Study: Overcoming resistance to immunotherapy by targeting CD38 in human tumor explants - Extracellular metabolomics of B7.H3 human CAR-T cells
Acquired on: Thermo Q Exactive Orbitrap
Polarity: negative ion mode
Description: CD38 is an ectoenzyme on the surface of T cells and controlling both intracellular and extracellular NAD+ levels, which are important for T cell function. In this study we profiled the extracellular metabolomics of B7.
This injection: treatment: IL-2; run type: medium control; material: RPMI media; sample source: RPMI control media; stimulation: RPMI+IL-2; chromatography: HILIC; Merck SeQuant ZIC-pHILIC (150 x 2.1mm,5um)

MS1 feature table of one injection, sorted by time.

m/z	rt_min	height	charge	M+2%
255.014	6.03	2.8e5	-	-
215.067	6.03	2.8e5	-	-
132.868	6.03	2.7e5	-	-
116.071	6.05	1.8e6	-	-
262.097	6.05	1.2e6	1	49
89.022	6.05	1.0e6	-	-
198.040	6.05	8.4e5	-	-
229.082	6.05	6.9e5	-	-
226.996	6.05	6.7e5	-	-
161.009	6.05	4.9e5	-	-
130.099	6.05	4.8e5	-	-
154.051	6.05	4.5e5	-	-
187.032	6.05	4.4e5	-	-
195.905	6.05	4.3e5	-	-
372.970	6.05	3.3e5	-	-
274.061	6.05	2.7e5	-	-
266.998	6.05	2.6e5	-	-
275.040	6.06	7.3e5	-	-
121.029	6.06	6.9e5	-	-
231.050	6.06	4.5e5	-	-
218.066	6.06	3.2e5	-	-
273.061	6.06	3.0e5	-	-
289.985	6.06	2.7e5	-	-
299.057	6.06	2.6e5	-	-
130.083	6.08	2.1e6	-	-
261.061	6.08	6.5e5	-	-
367.068	6.08	3.9e5	-	-
169.014	6.08	3.1e5	-	-
128.040	6.10	3.7e5	-	-
141.019	6.10	3.2e5	-	-
187.048	6.12	1.7e6	-	-
89.002	6.12	3.2e5	-	-
307.066	6.12	3.0e5	-	-
128.027	6.12	2.8e5	-	-
301.019	6.14	3.3e5	-	-
89.021	6.16	1.0e6	-	-
243.031	6.18	4.3e5	-	-
128.030	6.20	9.0e5	-	-
163.024	6.20	3.6e5	-	-
142.998	6.22	2.2e6	-	-
187.048	6.22	1.8e6	-	-
275.057	6.22	9.5e5	1	-
203.072	6.22	3.2e5	-	-
216.106	6.22	2.6e5	-	-
115.020	6.24	2.3e6	-	-
177.040	6.24	4.4e5	-	-
406.099	6.24	3.2e5	-	-
186.036	6.24	2.9e5	-	-
225.064	6.26	1.3e6	-	-
192.998	6.26	1.3e6	-	-
191.019	6.26	8.6e5	-	-
429.154	6.26	5.3e5	1	-
99.008	6.26	5.2e5	-	-
142.066	6.26	4.3e5	-	-
192.001	6.26	4.0e5	-	-
203.092	6.26	3.2e5	-	-
205.089	6.26	2.6e5	-	-
375.074	6.26	2.4e5	-	-
116.050	6.27	1.1e6	-	-
261.042	6.27	5.2e5	-	-
233.030	6.27	4.7e5	-	-
285.085	6.27	4.1e5	-	-
313.024	6.27	3.1e5	-	-
149.043	6.27	2.4e5	-	-
337.041	6.29	7.8e5	1	-
114.024	6.29	7.5e5	-	-
100.040	6.29	3.8e5	-	-
306.082	6.29	3.5e5	-	-
289.036	6.31	1.6e6	1	-
354.107	6.31	1.4e6	1	-
128.030	6.31	1.0e6	-	-
91.028	6.31	9.7e5	-	-
246.066	6.31	8.3e5	-	-
219.077	6.31	6.4e5	-	-
288.040	6.31	4.5e5	-	-
298.989	6.31	4.3e5	-	-
340.070	6.31	2.9e5	-	-
377.047	6.31	2.8e5	-	-
204.079	6.31	2.7e5	-	-
172.025	6.31	2.5e5	-	-
129.019	6.33	1.5e6	-	-
302.000	6.33	8.8e5	-	-
188.048	6.33	4.7e5	-	-
385.025	6.33	3.1e5	-	-
127.997	6.33	2.7e5	-	-
322.040	6.35	5.5e5	-	-
211.008	6.35	3.6e5	-	-
260.057	6.35	2.8e5	-	-
277.056	6.37	3.2e5	-	-
407.172	6.37	2.9e5	-	-
112.988	6.37	2.4e5	-	-
505.130	6.37	2.4e5	-	-
150.039	6.39	1.6e6	1	-
188.036	6.39	4.3e5	-	-
219.076	6.39	3.5e5	-	-
89.047	6.39	3.0e5	-	-
128.074	6.39	2.9e5	-	-
189.045	6.41	1.8e6	-	-
359.078	6.41	4.2e5	-	-
128.040	6.43	1.3e6	-	-
